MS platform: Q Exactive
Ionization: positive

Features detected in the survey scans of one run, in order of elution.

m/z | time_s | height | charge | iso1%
562.993 | 792 | 1.4e5 | 1 | 19
567.949 | 792 | 1.2e5 | 1 | 27
563.977 | 792 | 1.1e5 | 1 | 24
585.960 | 792 | 7.4e4 | - | -
467.108 | 792 | 5.3e4 | - | -
583.964 | 792 | 4.2e4 | - | -
405.009 | 794 | 5.8e4 | - | -
603.025 | 794 | 4.8e4 | - | -
988.765 | 797 | 6.0e4 | - | -
567.965 | 799 | 3.5e4 | - | -
152.057 | 800 | 1.2e5 | - | -
988.646 | 800 | 6.4e4 | - | -
988.411 | 802 | 6.9e4 | - | -
933.777 | 802 | 3.7e4 | - | -
177.087 | 803 | 7.5e4 | - | -
988.883 | 803 | 3.8e4 | - | -
988.705 | 805 | 9.0e4 | - | -
988.588 | 805 | 8.0e4 | - | -
988.469 | 806 | 5.2e4 | - | -
933.724 | 806 | 3.6e4 | - | -
988.942 | 810 | 3.6e4 | - | -
988.529 | 811 | 7.9e4 | 1 | 36
952.631 | 811 | 4.4e4 | - | -
857.869 | 813 | 3.5e4 | - | -
90.095 | 814 | 8.7e4 | - | -
259.149 | 814 | 3.9e4 | - | -
217.089 | 814 | 3.8e4 | - | -
246.181 | 816 | 3.3e5 | 1 | 11
177.109 | 816 | 9.1e4 | - | -
154.130 | 816 | 6.7e4 | - | -
84.081 | 816 | 4.7e4 | - | -
154.124 | 817 | 2.5e5 | - | -
72.081 | 817 | 1.9e5 | - | -
199.091 | 817 | 1.5e5 | - | -
136.100 | 817 | 1.1e5 | - | -
191.077 | 817 | 5.0e4 | - | -
366.214 | 817 | 4.7e4 | - | -
714.809 | 819 | 1.9e5 | - | -
779.335 | 819 | 1.3e5 | - | -
857.469 | 819 | 1.2e5 | - | -
952.520 | 819 | 5.5e4 | - | -
101.071 | 820 | 1.8e5 | - | -
714.558 | 820 | 1.4e5 | - | -
857.568 | 822 | 9.6e4 | - | -
234.982 | 824 | 1.1e5 | - | -
779.699 | 825 | 1.6e5 | - | -
857.368 | 825 | 1.1e5 | - | -
256.964 | 825 | 3.6e4 | - | -
779.426 | 827 | 2.0e5 | - | -
857.268 | 827 | 9.6e4 | - | -
714.642 | 828 | 2.0e5 | - | -
84.044 | 831 | 5.2e4 | - | -
779.608 | 833 | 2.0e5 | - | -
407.054 | 833 | 9.5e4 | 1 | 41
476.196 | 833 | 6.1e4 | - | -
250.051 | 833 | 3.7e4 | - | -
779.517 | 834 | 1.9e5 | - | -
779.790 | 834 | 1.7e5 | - | -
367.134 | 834 | 1.5e5 | - | -
70.065 | 834 | 1.5e5 | - | -
555.146 | 834 | 1.2e5 | 1 | 22
212.055 | 834 | 1.0e5 | - | -
714.976 | 834 | 8.3e4 | - | -
258.060 | 834 | 8.1e4 | - | -
857.669 | 834 | 7.3e4 | - | -
857.770 | 834 | 6.7e4 | - | -
380.129 | 834 | 6.4e4 | - | -
429.036 | 834 | 5.8e4 | - | -
425.140 | 834 | 5.5e4 | - | -
401.049 | 834 | 5.3e4 | - | -
464.004 | 834 | 4.9e4 | - | -
422.036 | 834 | 4.5e4 | - | -
715.142 | 834 | 4.4e4 | - | -
681.096 | 834 | 3.6e4 | - | -
286.055 | 836 | 1.7e5 | - | -
687.110 | 836 | 1.5e5 | 1 | 35
194.045 | 836 | 1.2e5 | - | -
347.072 | 836 | 8.0e4 | 1 | 32
660.172 | 836 | 7.4e4 | 1 | 35
779.972 | 836 | 7.1e4 | - | -
199.143 | 836 | 6.1e4 | - | -
344.049 | 836 | 5.8e4 | - | -
709.088 | 836 | 4.3e4 | - | -
339.103 | 836 | 4.3e4 | - | -
75.075 | 836 | 4.0e4 | - | -
276.071 | 837 | 1.7e5 | 1 | 15
385.072 | 837 | 1.4e5 | 1 | 33
388.022 | 837 | 1.3e5 | - | -
382.014 | 837 | 9.2e4 | - | -
84.044 | 837 | 6.8e4 | - | -
952.410 | 837 | 5.0e4 | - | -
403.996 | 837 | 4.4e4 | - | -
175.112 | 839 | 3.6e5 | - | -
714.725 | 839 | 2.0e5 | - | -
714.892 | 839 | 1.7e5 | - | -
116.071 | 839 | 1.2e5 | - | -
779.882 | 839 | 1.2e5 | - | -
167.104 | 839 | 7.7e4 | - | -
857.167 | 839 | 6.9e4 | - | -
714.391 | 839 | 6.8e4 | - | -
175.102 | 839 | 5.3e4 | - | -
127.062 | 839 | 4.1e4 | - | -
100.087 | 839 | 3.9e4 | - | -
74.023 | 839 | 3.7e4 | - | -
713.309 | 839 | 3.7e4 | - | -
175.179 | 840 | 1.6e5 | - | -
714.474 | 840 | 1.5e5 | - | -
185.135 | 840 | 1.2e5 | - | -
988.708 | 840 | 6.0e4 | - | -
185.060 | 840 | 6.0e4 | - | -
124.041 | 840 | 5.3e4 | - | -
423.031 | 840 | 4.7e4 | - | -
228.232 | 840 | 4.3e4 | - | -
537.166 | 840 | 4.0e4 | - | -
175.125 | 842 | 2.4e5 | - | -
518.172 | 842 | 1.0e5 | - | -
175.131 | 842 | 7.9e4 | - | -
82.014 | 842 | 5.3e4 | - | -
952.631 | 842 | 5.2e4 | - | -
528.179 | 842 | 3.8e4 | - | -
156.991 | 842 | 3.6e4 | - | -
175.127 | 844 | 3.4e5 | - | -
187.131 | 844 | 8.4e4 | - | -
253.096 | 844 | 6.5e4 | - | -
184.130 | 845 | 3.8e5 | - | -
158.092 | 845 | 3.7e5 | - | -
130.098 | 845 | 2.5e5 | - | -
70.065 | 845 | 2.4e5 | - | -
138.105 | 845 | 1.3e5 | - | -
386.206 | 845 | 1.1e5 | - | -
147.168 | 845 | 6.5e4 | - | -
74.023 | 845 | 4.5e4 | - | -
73.063 | 845 | 4.4e4 | - | -
122.084 | 845 | 3.6e4 | - | -
219.109 | 845 | 3.6e4 | - | -
175.111 | 847 | 3.4e5 | - | -
175.058 | 847 | 1.6e5 | - | -
238.115 | 847 | 1.0e5 | - | -
715.059 | 847 | 1.0e5 | - | -
371.212 | 847 | 6.2e4 | - | -
138.092 | 847 | 5.6e4 | - | -
349.230 | 847 | 4.4e4 | - | -
112.087 | 847 | 4.1e4 | - | -
95.060 | 847 | 3.6e4 | - | -
219.083 | 848 | 2.1e5 | - | -
175.106 | 848 | 6.3e4 | - | -
213.075 | 848 | 6.1e4 | - | -
237.081 | 848 | 5.4e4 | - | -
381.220 | 848 | 4.7e4 | - | -
359.238 | 848 | 4.7e4 | - | -
263.104 | 848 | 4.6e4 | - | -
396.214 | 848 | 3.7e4 | - | -
218.186 | 850 | 1.7e5 | 1 | 17
185.136 | 850 | 1.5e5 | - | -
167.104 | 850 | 1.3e5 | - | -
75.075 | 850 | 1.1e5 | - | -
235.056 | 850 | 4.9e4 | - | -
185.142 | 850 | 4.2e4 | - | -
163.039 | 850 | 3.6e4 | - | -
185.119 | 851 | 1.3e5 | 1 | 17
175.056 | 851 | 1.1e5 | - | -
229.091 | 851 | 1.1e5 | - | -
185.193 | 851 | 6.4e4 | - | -
157.109 | 851 | 6.0e4 | - | -
179.090 | 851 | 5.8e4 | - | -
186.134 | 851 | 4.7e4 | - | -
248.123 | 851 | 4.4e4 | - | -
175.143 | 851 | 3.7e4 | - | -
207.109 | 853 | 3.0e5 | - | -
175.129 | 853 | 1.4e5 | - | -
185.120 | 854 | 1.2e5 | - | -
125.038 | 854 | 5.5e4 | - | -
163.133 | 854 | 5.1e4 | - | -
175.182 | 857 | 9.2e4 | - | -
179.035 | 857 | 4.0e4 | - | -
97.991 | 859 | 4.8e4 | - | -
123.040 | 860 | 2.9e5 | 1 | 12
175.112 | 860 | 1.4e5 | - | -
89.107 | 862 | 3.3e5 | - | -
72.081 | 864 | 2.5e5 | - | -
142.948 | 867 | 6.5e4 | - | -
537.120 | 867 | 3.6e4 | - | -
371.022 | 870 | 6.0e4 | - | -
218.988 | 870 | 3.9e4 | - | -
366.066 | 871 | 8.9e4 | 1 | 15
349.040 | 873 | 4.9e4 | - | -
428.036 | 877 | 4.7e4 | - | -
128.954 | 884 | 2.9e5 | - | -
709.934 | 884 | 4.1e4 | - | -
72.081 | 885 | 3.6e5 | - | -
136.062 | 885 | 3.4e5 | - | -
104.071 | 885 | 2.1e5 | - | -
165.068 | 885 | 3.8e4 | - | -
124.041 | 888 | 3.6e4 | - | -
72.081 | 907 | 3.7e5 | - | -
228.196 | 907 | 2.5e5 | - | -
128.954 | 909 | 2.9e5 | - | -
714.810 | 909 | 3.6e4 | - | -
244.191 | 921 | 8.9e4 | 1 | 16
709.791 | 921 | 4.6e4 | - | -
